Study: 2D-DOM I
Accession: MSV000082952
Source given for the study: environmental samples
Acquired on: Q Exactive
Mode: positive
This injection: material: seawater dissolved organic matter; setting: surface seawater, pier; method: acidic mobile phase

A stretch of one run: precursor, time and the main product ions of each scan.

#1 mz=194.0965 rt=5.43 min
194.097 <1000>, 135.044 <126>, 120.081 <13>, 107.049 <9>

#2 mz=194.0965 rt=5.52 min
194.096 <1000>, 179.131 <22>, 135.044 <232>, 107.049 <17>

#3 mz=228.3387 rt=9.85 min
192.184 <594>, 186.981 <447>, 186.130 <397>, 163.965 <1000>, 152.152 <404>, 136.120 <541>, 135.116 <337>, 134.963 <395>, 124.121 <370>, 122.105 <388>, 116.952 <642>, 109.102 <469>, 95.086 <632>, 90.977 <306>, 83.086 <304>
